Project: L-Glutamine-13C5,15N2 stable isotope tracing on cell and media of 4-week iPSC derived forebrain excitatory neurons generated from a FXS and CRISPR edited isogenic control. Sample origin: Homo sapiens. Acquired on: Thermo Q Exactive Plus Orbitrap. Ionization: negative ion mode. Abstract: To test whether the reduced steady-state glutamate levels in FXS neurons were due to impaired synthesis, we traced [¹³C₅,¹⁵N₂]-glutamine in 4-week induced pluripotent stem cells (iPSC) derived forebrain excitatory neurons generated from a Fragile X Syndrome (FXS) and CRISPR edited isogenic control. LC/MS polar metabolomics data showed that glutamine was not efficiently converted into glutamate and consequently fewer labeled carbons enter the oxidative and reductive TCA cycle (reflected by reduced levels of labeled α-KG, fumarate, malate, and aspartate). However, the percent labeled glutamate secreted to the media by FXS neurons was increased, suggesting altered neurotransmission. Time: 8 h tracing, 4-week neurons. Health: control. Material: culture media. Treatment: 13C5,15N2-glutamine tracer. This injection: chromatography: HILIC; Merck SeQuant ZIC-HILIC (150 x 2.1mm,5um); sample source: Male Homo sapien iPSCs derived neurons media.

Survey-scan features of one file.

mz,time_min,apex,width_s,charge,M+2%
192.077,2.81,7.8e4,26,-,-
123.066,2.81,7.6e4,42,-,-
151.070,2.81,7.1e4,12,-,-
113.034,2.84,2.7e5,127,-,-
117.020,2.84,2.6e5,13,-,-
102.063,2.84,2.4e5,36,-,-
143.035,2.84,1.7e5,7,-,-
190.061,2.84,1.1e5,39,-,-
149.054,2.84,9.7e4,38,-,-
189.041,2.84,9.4e4,25,-,-
123.030,2.84,9.3e4,23,-,-
152.082,2.84,9.2e4,45,-,-
146.046,2.84,9.0e4,9,-,-
92.013,2.84,9.0e4,6,-,-
119.035,2.84,8.7e4,28,-,-
170.072,2.84,8.7e4,7,-,-
178.073,2.84,8.5e4,7,-,-
109.003,2.84,8.4e4,7,-,-
110.071,2.84,7.9e4,35,-,-
139.014,2.84,7.7e4,6,-,-
137.054,2.84,7.2e4,42,-,-
96.008,2.86,3.1e5,194,-,-
116.927,2.86,2.0e5,155,-,-
139.975,2.86,7.7e4,52,-,-
115.039,2.89,3.6e5,52,-,-
181.072,2.89,1.2e5,6,-,-
153.066,2.89,9.8e4,65,-,-
117.019,2.93,2.3e5,7,-,-
100.945,2.93,8.8e4,6,-,-
98.948,2.96,2.1e5,12,-,-
169.123,2.96,8.3e4,41,-,-
214.109,2.96,8.3e4,9,-,-
86.023,3.01,7.0e5,186,-,-
73.016,3.01,1.5e5,78,-,-
143.035,3.01,1.2e5,13,-,-
172.070,3.01,1.2e5,17,-,-
218.068,3.01,1.1e5,14,-,-
158.054,3.01,1.0e5,28,-,-
168.041,3.01,8.2e4,12,-,-
220.084,3.01,8.1e4,10,-,-
170.072,3.01,7.9e4,9,-,-
131.060,3.01,7.8e4,12,-,-
138.019,3.01,7.4e4,22,-,-
117.020,3.03,2.2e5,12,-,-
76.987,3.03,2.0e5,35,-,-
84.027,3.03,1.3e5,45,-,-
100.998,3.03,1.1e5,32,-,-
108.032,3.03,9.2e4,26,-,-
136.014,3.03,8.1e4,30,-,-
84.019,3.03,8.0e4,25,-,-
151.070,3.03,7.5e4,14,-,-
135.011,3.06,1.8e5,29,-,-
126.055,3.06,8.6e4,132,-,-
78.985,3.06,8.1e4,19,-,-
187.081,3.06,7.8e4,14,-,-
106.048,3.08,1.2e5,9,-,-
375.031,3.10,7.8e4,21,1,-
128.932,3.13,7.0e5,13,-,-
199.133,3.13,7.4e4,25,-,-
248.080,3.18,9.6e4,94,-,-
84.942,3.20,1.3e5,22,-,-
158.081,3.20,1.0e5,78,-,-
128.932,3.22,7.3e5,12,-,-
82.945,3.25,1.8e5,20,-,-
130.929,3.25,1.4e5,20,-,-
135.970,3.30,1.3e5,185,-,-
182.047,3.30,1.3e5,16,-,-
204.981,3.30,1.2e5,17,-,-
143.035,3.30,1.1e5,7,-,-
149.082,3.30,9.5e4,54,-,-
170.046,3.30,9.3e4,33,-,-
160.070,3.30,9.0e4,10,-,-
135.038,3.30,9.0e4,16,-,-
146.046,3.30,7.5e4,14,-,-
186.067,3.30,7.2e4,7,-,-
187.081,3.30,7.1e4,14,-,-
80.964,3.32,4.7e5,230,-,-
139.075,3.32,1.8e5,19,-,-
152.082,3.32,8.9e4,14,-,-
151.070,3.32,8.8e4,10,-,-
206.046,3.32,8.6e4,140,-,-
176.038,3.34,1.7e5,41,-,-
93.033,3.39,5.3e5,130,-,-
99.008,3.39,1.5e5,49,-,-
143.035,3.39,1.0e5,4,-,-
139.975,3.47,8.7e4,107,-,-
162.959,3.49,2.3e5,107,-,-
80.010,3.49,1.3e5,155,-,-
228.932,3.51,1.3e5,51,-,-
117.055,3.54,1.7e5,45,-,-
191.082,3.56,2.5e5,38,-,-
265.050,3.57,1.7e5,36,-,-
94.003,3.59,2.9e5,6,-,-
243.100,3.59,1.6e5,4,-,-
115.014,3.59,1.4e5,6,-,-
97.003,3.59,1.2e5,4,-,-
106.048,3.59,1.1e5,6,-,-
109.003,3.59,9.7e4,6,-,-
84.019,3.59,9.0e4,10,-,-
72.992,3.59,8.0e4,9,-,-
164.065,3.59,7.2e4,4,-,-
203.001,3.61,1.1e5,15,-,-
133.991,3.63,1.0e5,23,-,-
155.070,3.68,8.7e4,19,-,-
198.078,3.71,7.3e5,7,1,-
172.062,3.71,7.0e5,7,-,-
146.071,3.71,7.0e5,7,-,-
187.062,3.71,6.7e5,7,-,-
173.046,3.71,5.8e5,7,-,-
213.089,3.71,5.7e5,7,-,-
202.073,3.71,5.6e5,6,-,-
160.051,3.71,5.2e5,7,-,-
149.046,3.71,5.1e5,7,-,-
210.078,3.71,5.0e5,7,-,-
116.024,3.71,4.8e5,7,-,-
184.062,3.71,4.6e5,7,-,-
190.073,3.71,4.6e5,7,-,-
158.046,3.71,4.4e5,7,-,-
119.024,3.71,4.4e5,7,-,-
214.073,3.71,4.2e5,7,-,-
225.089,3.71,4.1e5,6,1,-
200.094,3.71,4.0e5,7,-,-
212.094,3.71,3.7e5,7,-,-
203.093,3.71,3.6e5,7,-,-
185.083,3.71,3.6e5,7,-,-
117.019,3.71,3.6e5,7,-,-
201.078,3.71,3.3e5,7,-,-
161.082,3.71,3.3e5,7,-,-
156.056,3.71,3.3e5,7,-,-
228.089,3.71,3.3e5,4,-,-
174.078,3.71,3.2e5,6,-,-
174.067,3.71,3.2e5,7,-,-
237.089,3.71,3.2e5,3,-,-
196.062,3.71,3.2e5,7,-,-
155.035,3.71,3.0e5,7,-,-
89.013,3.71,3.0e5,7,-,-
147.030,3.71,2.8e5,7,-,-
204.089,3.71,2.8e5,7,-,-
158.071,3.71,2.8e5,7,-,-
191.057,3.71,2.7e5,7,-,-
188.057,3.71,2.7e5,7,-,-
142.040,3.71,2.6e5,7,-,-
159.030,3.71,2.4e5,7,-,-
211.073,3.71,2.4e5,7,-,-
239.105,3.71,2.2e5,6,-,-
199.062,3.71,2.2e5,7,-,-
205.073,3.71,2.2e5,7,-,-
230.105,3.71,2.1e5,6,-,-
243.100,3.71,2.1e5,6,-,-
176.082,3.71,2.1e5,7,-,-
178.061,3.71,2.1e5,7,-,-
200.057,3.71,2.0e5,7,-,-
143.035,3.71,2.0e5,7,-,-
158.035,3.71,2.0e5,7,-,-
169.051,3.71,2.0e5,7,-,-
241.084,3.71,1.9e5,3,-,-
115.029,3.71,1.9e5,7,-,-
188.094,3.71,1.9e5,7,-,-
255.100,3.71,1.8e5,6,-,-
185.046,3.71,1.8e5,6,-,-
177.041,3.71,1.8e5,7,-,-
199.073,3.71,1.8e5,7,-,-
182.047,3.71,1.7e5,7,-,-
162.030,3.71,1.7e5,29,-,-
226.073,3.71,1.7e5,6,-,-
176.057,3.71,1.6e5,6,-,-
203.057,3.71,1.6e5,7,-,-
151.062,3.71,1.6e5,7,-,-
227.105,3.71,1.6e5,3,-,-
242.105,3.71,1.6e5,4,1,-
224.094,3.71,1.6e5,6,-,-
232.084,3.71,1.5e5,6,-,-
230.068,3.71,1.5e5,3,-,-
149.035,3.71,1.5e5,7,-,-
172.051,3.71,1.5e5,6,-,-
251.105,3.71,1.5e5,6,-,-
121.059,3.71,1.5e5,7,-,-
217.073,3.71,1.5e5,7,-,-
148.062,3.71,1.5e5,35,-,-
229.084,3.71,1.4e5,6,-,-
223.074,3.71,1.4e5,6,-,-
212.057,3.71,1.4e5,7,-,-
117.045,3.71,1.4e5,7,-,-
252.101,3.71,1.4e5,6,-,-
253.085,3.71,1.3e5,4,-,-
170.046,3.71,1.3e5,6,-,-
218.068,3.71,1.3e5,7,-,-
195.067,3.71,1.3e5,6,-,-
266.116,3.71,1.3e5,3,-,-
197.083,3.71,1.3e5,7,-,-
135.038,3.71,1.3e5,7,-,-
189.041,3.71,1.3e5,6,-,-
269.116,3.71,1.2e5,6,-,-
190.062,3.71,1.2e5,6,-,-
187.073,3.71,1.2e5,6,-,-
267.100,3.71,1.2e5,3,-,-
201.089,3.71,1.2e5,29,-,-
119.048,3.71,1.2e5,6,-,-
257.116,3.71,1.2e5,5,-,-
207.088,3.71,1.2e5,7,-,-
222.078,3.71,1.1e5,4,-,-
226.109,3.71,1.1e5,4,-,-
282.111,3.71,1.1e5,4,-,-
264.101,3.71,1.1e5,6,-,-
227.068,3.71,1.0e5,4,-,-
254.105,3.71,1.0e5,3,-,-
107.060,3.71,9.9e4,7,-,-
192.077,3.71,9.9e4,6,-,-
197.058,3.71,9.8e4,7,-,-
249.089,3.71,9.8e4,4,-,-
246.100,3.71,9.7e4,6,-,-
216.052,3.71,9.6e4,4,-,-
215.057,3.71,9.5e4,7,-,-
174.041,3.71,9.4e4,4,-,-
151.070,3.71,9.3e4,13,-,-
122.054,3.71,9.0e4,6,-,-
220.084,3.71,8.9e4,13,-,-
119.035,3.71,8.9e4,7,-,-
270.111,3.71,8.9e4,4,-,-
238.085,3.71,8.6e4,3,-,-
231.088,3.71,8.6e4,3,-,-
294.111,3.71,8.5e4,3,-,-
268.096,3.71,8.4e4,3,-,-
231.100,3.71,8.4e4,6,-,-
123.030,3.71,8.3e4,29,-,-
256.095,3.71,8.3e4,4,-,-
240.100,3.71,8.0e4,7,-,-
281.116,3.71,7.8e4,4,-,-
154.014,3.71,7.8e4,14,-,-
226.085,3.71,7.7e4,4,-,-
163.050,3.71,7.7e4,28,-,-
123.066,3.71,7.6e4,33,-,-
250.085,3.71,7.6e4,4,-,-
242.068,3.71,7.4e4,4,-,-
254.080,3.71,7.4e4,4,-,-
107.049,3.71,7.3e4,23,-,-
245.079,3.71,7.2e4,4,-,-
258.100,3.71,7.1e4,4,-,-
122.966,3.73,8.6e4,97,-,-
166.050,3.76,2.0e5,20,-,-
138.055,3.78,1.0e5,25,-,-
84.044,3.80,1.3e5,43,-,-
227.105,3.80,1.0e5,10,-,-
214.109,3.83,7.2e4,28,-,-
136.990,3.85,9.7e4,30,-,-
158.054,3.88,9.4e4,20,-,-
117.020,3.90,2.4e5,13,-,-
143.035,3.90,1.5e5,13,-,-
144.019,3.90,1.1e5,20,-,-
131.043,3.90,1.0e5,20,-,-
119.043,3.90,9.4e4,17,-,-
146.046,3.90,7.2e4,22,-,-
151.039,3.92,7.9e4,45,-,-
103.998,4.00,9.4e4,176,-,-
104.024,4.02,1.5e5,13,-,-
100.998,4.02,9.6e4,13,-,-
168.077,4.02,7.8e4,22,-,-
72.992,4.02,7.4e4,25,-,-
134.046,4.05,4.0e5,51,-,-
162.078,4.05,1.9e5,22,-,-
137.046,4.05,1.3e5,48,-,-
149.054,4.05,9.7e4,52,-,-
187.073,4.05,8.4e4,22,-,-
152.082,4.05,8.1e4,20,-,-
119.035,4.05,7.9e4,22,-,-
149.082,4.05,7.7e4,30,-,-
168.041,4.05,7.4e4,16,-,-
108.032,4.05,7.3e4,26,-,-
134.054,4.05,7.3e4,28,-,-
218.114,4.07,9.4e4,10,-,-
218.112,4.07,7.5e4,10,-,-
87.007,4.09,3.4e5,46,-,-
303.081,4.09,9.4e4,41,-,-
92.974,4.09,8.2e4,16,-,-
114.018,4.21,4.6e5,59,-,-
84.019,4.21,1.3e5,20,-,-
132.011,4.21,1.3e5,27,-,-
158.054,4.21,1.0e5,16,-,-
97.003,4.21,9.8e4,29,-,-
160.070,4.21,9.5e4,6,-,-
135.038,4.21,7.6e4,6,-,-
152.082,4.21,7.3e4,14,-,-
110.975,4.24,6.9e5,13,-,-
262.067,4.26,2.6e5,35,-,-
438.218,4.31,2.1e5,26,-,-
249.055,4.31,1.7e5,28,-,-
107.037,4.31,1.6e5,6,-,-
164.034,4.31,9.0e4,19,-,-
110.957,4.33,5.8e5,14,-,-
84.008,4.33,3.8e5,374,-,-
229.084,4.33,1.3e5,17,-,-
71.012,4.33,9.8e4,165,-,-
244.084,4.33,9.4e4,7,-,-
282.111,4.33,8.1e4,11,-,-
135.038,4.33,7.9e4,9,-,-
160.070,4.33,7.5e4,6,-,-
76.003,4.36,2.6e5,9,-,-
94.003,4.36,2.6e5,9,-,-
259.120,4.36,2.4e5,36,-,-
76.987,4.36,1.9e5,33,-,-
459.197,4.36,1.8e5,27,1,-
100.998,4.36,1.3e5,6,-,-
126.030,4.36,1.0e5,22,-,-
219.101,4.36,1.0e5,39,-,-
109.003,4.36,8.0e4,7,-,-
254.080,4.36,7.6e4,35,-,-
131.060,4.36,7.1e4,7,-,-
130.050,4.38,1.8e5,38,-,-
143.035,4.38,1.3e5,20,-,-
212.057,4.38,9.6e4,22,-,-
180.041,4.38,8.8e4,29,-,-
132.029,4.38,8.0e4,6,-,-
122.054,4.38,7.3e4,6,-,-
240.085,4.43,5.2e5,39,-,-
88.039,4.43,5.2e5,55,-,-
146.081,4.43,3.0e5,40,-,-
148.006,4.43,2.3e5,22,-,-
208.976,4.43,1.3e5,17,-,-
400.055,4.43,1.1e5,27,-,-
321.081,4.43,7.8e4,33,-,-
281.099,4.45,2.7e5,43,1,-
322.077,4.45,2.7e5,37,1,-
392.069,4.45,2.4e5,36,-,-
82.953,4.45,2.1e5,13,-,-
84.950,4.45,7.8e4,12,-,-
216.088,4.50,4.4e5,48,-,-
176.046,4.50,1.6e5,30,-,-
170.046,4.50,1.2e5,22,-,-
118.004,4.50,1.1e5,13,-,-
174.041,4.50,9.4e4,9,-,-
187.073,4.50,9.2e4,22,-,-
106.043,4.50,9.0e4,14,-,-
187.081,4.50,8.5e4,27,-,-
119.043,4.50,8.4e4,7,-,-
124.059,4.50,8.4e4,13,-,-
172.070,4.50,8.1e4,10,-,-
123.030,4.50,7.9e4,9,-,-
106.036,4.50,7.7e4,12,-,-
197.058,4.50,7.7e4,7,-,-
119.035,4.50,7.6e4,25,-,-
100.998,4.50,7.3e4,7,-,-
168.041,4.50,7.3e4,9,-,-
240.100,4.50,7.3e4,7,-,-
160.070,4.50,7.2e4,10,-,-
343.073,4.53,2.8e5,32,-,-
215.093,4.53,8.8e4,40,-,-
146.046,4.53,7.2e4,9,-,-
117.020,4.55,1.9e5,6,-,-
108.032,4.55,9.6e4,10,-,-
131.043,4.55,8.8e4,22,-,-
181.050,4.58,6.3e5,19,-,-
144.066,4.58,9.9e4,59,-,-
307.113,4.60,1.6e5,40,-,-
547.157,4.60,1.4e5,17,1,-
314.101,4.62,1.4e5,14,-,-
344.076,4.62,8.8e4,27,-,-
123.044,4.65,9.1e4,62,-,-
235.072,4.70,1.4e5,16,-,-
178.017,4.70,1.3e5,25,-,-
174.055,4.70,7.3e4,14,-,-
126.904,4.70,7.2e4,136,-,-
243.100,4.72,1.5e5,3,-,-
144.029,4.72,1.2e5,40,-,-
218.068,4.72,9.4e4,27,-,-
215.057,4.72,8.2e4,22,-,-
227.105,4.72,7.9e4,7,-,-
190.050,4.72,7.6e4,10,-,-
154.946,4.74,2.2e5,58,-,-
170.091,4.77,7.5e5,16,-,-
172.957,4.77,6.5e5,106,-,-
147.044,4.77,3.2e5,16,-,-
338.037,4.77,3.0e5,14,-,-
180.066,4.77,1.1e5,13,-,-
351.133,4.79,1.7e5,14,1,-
194.905,4.79,1.1e5,49,-,-
502.011,4.82,2.0e5,18,1,6
679.081,4.82,9.8e4,19,1,-
515.107,4.82,9.1e4,15,1,-
173.957,4.82,8.2e4,27,-,-
121.059,4.82,7.1e4,20,-,-
350.028,4.84,4.1e5,27,1,-
170.996,4.84,2.5e5,49,-,-
232.925,4.84,1.2e5,23,-,-
251.071,4.86,1.6e5,29,1,-
132.039,4.86,7.9e4,22,-,-
139.006,4.86,7.7e4,30,-,-
94.003,4.89,2.5e5,10,-,-
117.020,4.89,1.8e5,20,-,-
104.024,4.89,1.3e5,17,-,-
390.020,4.89,1.1e5,26,-,-
79.029,4.89,1.0e5,27,-,-
115.014,4.89,9.7e4,17,-,-
170.046,4.89,9.1e4,22,-,-
136.990,4.89,9.0e4,29,-,-
149.082,4.89,7.4e4,20,-,-
144.019,4.89,7.1e4,22,-,-
267.066,4.91,5.2e5,23,1,-
135.030,4.91,2.6e5,20,-,-
76.003,4.91,2.4e5,10,-,-
76.987,4.91,1.7e5,7,-,-
